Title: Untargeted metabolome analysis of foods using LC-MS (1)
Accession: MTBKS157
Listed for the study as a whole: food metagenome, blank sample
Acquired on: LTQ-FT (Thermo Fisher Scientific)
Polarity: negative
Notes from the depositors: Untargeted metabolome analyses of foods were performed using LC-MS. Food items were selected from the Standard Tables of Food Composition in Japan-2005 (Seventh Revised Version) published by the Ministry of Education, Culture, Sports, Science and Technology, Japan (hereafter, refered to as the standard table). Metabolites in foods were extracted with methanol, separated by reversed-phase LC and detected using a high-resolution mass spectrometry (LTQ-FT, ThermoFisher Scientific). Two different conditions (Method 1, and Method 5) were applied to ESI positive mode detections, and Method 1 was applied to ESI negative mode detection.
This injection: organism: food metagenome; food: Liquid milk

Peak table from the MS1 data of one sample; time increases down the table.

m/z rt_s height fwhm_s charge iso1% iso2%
656.634 6311 2.6e3 9 - - -
470.760 6311 2.6e3 9 - - -
559.883 6311 2.6e3 15 - - -
1118.859 6311 2.5e3 17 - - -
516.229 6311 2.5e3 28 - - -
290.797 6311 2.4e3 16 - - -
519.959 6311 2.2e3 20 - - -
480.707 6311 2.0e3 11 - - -
480.810 6311 1.9e3 15 - - -
613.800 6313 8.9e3 17 - - -
552.423 6313 6.7e3 12 - - -
394.595 6313 5.4e3 22 - - -
460.357 6313 4.2e3 22 - - -
841.119 6313 4.0e3 28 - - -
891.562 6313 3.6e3 17 - - -
368.287 6313 2.9e3 10 - - -
502.202 6313 2.5e3 25 - - -
611.601 6313 2.2e3 25 - - -
520.963 6313 2.1e3 25 - - -
599.709 6315 6.3e3 20 - - -
352.851 6315 5.2e3 31 - - -
469.777 6315 4.0e3 26 - - -
745.636 6315 3.9e3 15 - - -
235.925 6315 3.6e3 55 - - -
394.590 6315 3.5e3 25 - - -
671.637 6315 3.3e3 23 - - -
609.717 6318 7.1e3 23 1 15 -
307.854 6318 6.4e3 28 - - -
453.782 6318 6.0e3 23 - - -
690.512 6318 6.0e3 31 - - -
570.707 6318 5.7e3 23 - - -
541.705 6318 5.5e3 27 - - -
525.711 6318 4.3e3 23 - - -
375.867 6318 4.3e3 32 - - -
463.790 6318 4.3e3 26 - - -
716.633 6318 3.3e3 26 - - -
374.883 6318 2.8e3 21 - - -
333.857 6318 2.7e3 32 - - -
612.717 6318 1.8e3 24 - - -
424.780 6320 4.0e3 34 - - -
424.943 6320 3.1e3 28 - - -
1104.791 6320 2.3e3 16 - - -
498.779 6320 1.9e3 27 - - -
317.862 6323 8.4e3 32 - - -
789.129 6323 4.1e3 13 - - -
460.334 6323 2.0e3 16 - - -
920.641 6323 1.9e3 10 - - -
496.708 6323 1.8e3 32 - - -
424.952 6331 2.3e3 22 - - -
690.524 6337 3.3e3 14 - - -
690.556 6343 2.7e3 22 - - -
613.829 6343 2.6e3 26 - - -
552.449 6343 1.9e3 25 - - -
789.204 6343 1.8e3 18 - - -
